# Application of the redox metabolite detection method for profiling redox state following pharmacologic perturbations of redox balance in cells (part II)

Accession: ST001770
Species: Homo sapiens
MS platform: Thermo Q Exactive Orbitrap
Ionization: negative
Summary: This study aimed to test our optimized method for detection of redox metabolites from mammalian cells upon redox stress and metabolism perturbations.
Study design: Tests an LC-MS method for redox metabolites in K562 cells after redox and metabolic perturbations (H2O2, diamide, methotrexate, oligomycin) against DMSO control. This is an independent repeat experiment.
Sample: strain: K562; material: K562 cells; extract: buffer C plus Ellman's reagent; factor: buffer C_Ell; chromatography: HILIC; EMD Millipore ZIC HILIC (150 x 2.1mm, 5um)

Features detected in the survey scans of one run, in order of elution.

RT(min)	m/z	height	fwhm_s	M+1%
9.76	225.099	7.5e4	6	-
9.76	696.196	7.0e4	6	-
9.76	484.147	6.7e4	9	-
9.78	315.081	5.7e5	9	4
9.78	357.155	1.1e5	11	-
9.78	343.076	1.1e5	9	-
9.80	131.083	7.8e5	13	-
9.80	112.040	5.0e5	15	-
9.80	281.249	3.5e5	20	-
9.80	241.218	1.0e5	6	-
9.80	371.067	8.9e4	6	-
9.80	245.056	8.5e4	13	-
9.80	697.208	8.1e4	11	-
9.80	352.098	7.6e4	6	-
9.80	220.147	6.9e4	6	-
9.80	335.017	6.7e4	6	-
9.80	337.129	6.6e4	6	-
9.83	130.087	3.2e5	58	-
9.83	481.040	3.1e5	17	-
9.83	247.093	1.4e5	5	-
9.83	372.056	9.6e4	4	-
9.83	320.358	9.1e4	6	-
9.83	268.076	7.5e4	11	-
9.85	342.557	1.9e5	9	41
9.87	157.124	7.1e5	566	-
9.87	869.193	5.0e5	13	-
9.87	381.543	2.4e5	13	-
9.87	343.092	2.1e5	6	-
9.87	153.989	1.7e5	9	-
9.87	487.127	1.3e5	13	-
9.87	116.072	1.2e5	24	-
9.87	257.982	7.1e4	9	-
9.87	366.068	6.9e4	6	-
9.87	337.041	6.8e4	4	-
9.87	343.126	6.6e4	6	-
9.89	304.084	1.1e5	16	-
9.90	267.072	7.1e5	11	-
9.90	160.062	5.5e5	11	-
9.90	503.024	3.2e5	12	-
9.90	391.033	2.8e5	17	-
9.90	358.047	2.7e5	12	-
9.90	503.105	2.3e5	14	-
9.90	300.049	2.1e5	11	-
9.90	308.063	1.9e5	11	-
9.90	708.107	1.8e5	13	-
9.90	443.104	1.8e5	9	-
9.90	481.542	1.7e5	9	-
9.90	161.009	1.5e5	52	-
9.90	303.012	1.2e5	6	-
9.90	284.054	1.1e5	11	-
9.90	353.054	1.1e5	11	-
9.90	253.002	1.1e5	12	-
9.90	541.001	9.9e4	15	-
9.90	223.028	9.7e4	6	-
9.90	374.042	9.6e4	14	-
9.90	323.062	9.5e4	11	-
9.90	76.237	9.2e4	13	-
9.90	278.999	7.8e4	6	-
9.90	454.571	7.7e4	11	-
9.90	365.037	7.1e4	21	-
9.90	388.094	5.8e4	4	-
9.92	412.065	4.8e5	12	22
9.92	459.065	2.3e5	15	28
9.92	393.049	1.2e5	12	-
9.92	337.078	6.2e4	11	-
9.94	368.056	8.5e5	20	23
9.94	197.057	6.0e5	15	-
9.94	137.041	4.7e5	13	-
9.94	260.071	4.6e5	13	13
9.94	375.038	3.2e5	16	19
9.94	286.051	3.1e5	12	-
9.94	161.046	2.9e5	34	-
9.94	315.096	2.7e5	11	-
9.94	252.021	2.6e5	8	-
9.94	835.138	2.1e5	9	-
9.94	205.529	1.9e5	11	-
9.94	507.048	1.8e5	12	26
9.94	198.986	1.8e5	13	-
9.94	185.112	1.6e5	58	-
9.94	277.057	1.4e5	22	-
9.94	287.050	1.2e5	4	-
9.94	628.073	1.0e5	11	29
9.94	330.045	1.0e5	11	-
9.94	339.057	9.8e4	16	-
9.94	334.126	9.5e4	11	-
9.94	135.045	9.2e4	54	-
9.94	491.128	8.8e4	9	-
9.94	390.037	7.0e4	9	-
9.94	335.063	5.8e4	6	-
9.94	350.050	5.8e4	6	-
9.96	272.054	1.0e6	11	8
9.96	525.037	7.9e5	14	27
9.97	675.073	8.9e5	7	20
9.97	123.999	5.2e5	17	-
9.97	226.084	4.8e5	15	23
9.97	154.002	3.2e5	9	-
9.97	154.012	3.2e5	13	-
9.97	152.989	3.0e5	71	-
9.97	122.033	2.6e5	49	-
9.97	108.004	2.5e5	17	-
9.97	160.008	2.2e5	11	-
9.97	105.997	2.2e5	15	-
9.97	203.050	2.2e5	15	-
9.97	175.036	1.9e5	9	-
9.97	354.073	1.9e5	11	-
9.97	125.766	1.7e5	13	-
9.97	503.116	1.6e5	6	-
9.97	389.013	1.6e5	14	-
9.97	151.994	1.6e5	15	-
9.97	235.170	1.2e5	25	-
9.97	154.994	1.2e5	11	-
9.97	306.986	1.1e5	31	-
9.97	270.073	9.7e4	9	-
9.97	76.017	8.8e4	9	-
9.97	169.099	8.7e4	45	-
9.97	307.115	8.7e4	6	-
9.97	396.962	8.1e4	16	-
9.97	97.041	7.8e4	11	-
9.97	284.268	6.9e4	6	-
9.97	414.061	6.5e4	11	-
9.97	252.063	6.4e4	4	-
9.99	343.021	2.2e5	9	-
10.01	346.056	4.9e5	15	15
10.01	363.034	3.3e5	14	4
10.01	307.060	2.7e5	10	-
10.01	237.125	2.5e5	70	-
10.01	214.083	1.9e5	15	-
10.01	171.103	1.8e5	67	-
10.01	154.006	1.4e5	9	-
10.01	193.024	1.2e5	13	-
10.01	447.992	1.2e5	15	-
10.01	527.034	1.1e5	7	-
10.01	95.980	1.0e5	43	-
10.01	320.063	9.9e4	9	-
10.01	274.057	9.5e4	17	-
10.01	169.062	9.0e4	11	-
10.01	364.992	6.1e4	33	-
10.03	502.024	1.1e5	16	-
10.04	435.079	6.4e5	16	22
10.04	229.012	2.6e5	14	-
10.04	930.088	1.6e5	9	-
10.04	290.968	1.1e5	6	-
10.04	164.057	1.1e5	22	-
10.04	473.081	9.0e4	15	-
10.04	251.052	8.5e4	11	-
10.04	341.109	8.3e4	18	-
10.04	406.009	6.6e4	4	-
10.04	489.077	5.6e4	17	-
10.08	446.034	6.3e5	11	16
10.08	382.043	2.4e5	7	-
10.08	449.071	2.1e5	10	-
10.08	487.101	2.1e5	12	12
10.08	88.004	1.6e5	126	-
10.08	466.003	1.1e5	14	-
10.08	319.031	9.2e4	5	-
10.08	116.983	8.8e4	15	-
10.08	381.045	7.5e4	15	-
10.08	211.002	7.4e4	22	-
10.08	288.006	6.7e4	13	-
10.08	164.072	6.6e4	22	-
10.08	145.051	6.5e4	13	-
10.08	409.100	6.0e4	12	-
10.08	96.978	5.9e4	9	-
10.08	448.006	5.7e4	6	-
10.10	569.128	5.9e4	9	-
10.12	393.095	7.1e5	12	-
10.12	604.132	4.6e5	11	-
10.12	443.048	3.0e5	11	-
10.12	637.061	2.4e5	11	-
10.12	429.059	2.2e5	12	-
10.12	925.132	2.0e5	6	-
10.12	76.970	1.8e5	71	-
10.12	166.015	1.6e5	13	-
10.12	122.025	1.4e5	19	-
10.12	115.040	1.2e5	165	-
10.12	548.092	1.1e5	6	-
10.12	275.041	1.1e5	18	-
10.12	415.077	8.6e4	11	-
10.12	250.973	7.6e4	5	-
10.12	265.986	7.5e4	13	-
10.12	166.044	7.5e4	37	-
10.12	542.107	7.1e4	11	-
10.12	576.163	6.7e4	6	-
10.12	118.999	6.7e4	22	-
10.14	386.061	3.4e5	11	22
10.14	299.073	7.3e4	11	-
10.15	120.981	9.4e5	11	-
10.15	289.995	7.9e5	7	6
10.15	313.045	6.9e5	11	10
10.15	323.029	6.1e5	12	10
10.15	130.062	5.5e5	11	-
10.15	843.143	5.3e5	9	-
10.15	274.105	3.0e5	12	-
10.15	211.026	2.9e5	11	-
10.15	303.536	2.3e5	12	-
10.15	654.085	2.1e5	10	16
10.15	501.031	1.9e5	6	-
10.15	176.936	1.9e5	11	-
10.15	815.170	1.8e5	11	-
10.15	232.946	1.4e5	16	-
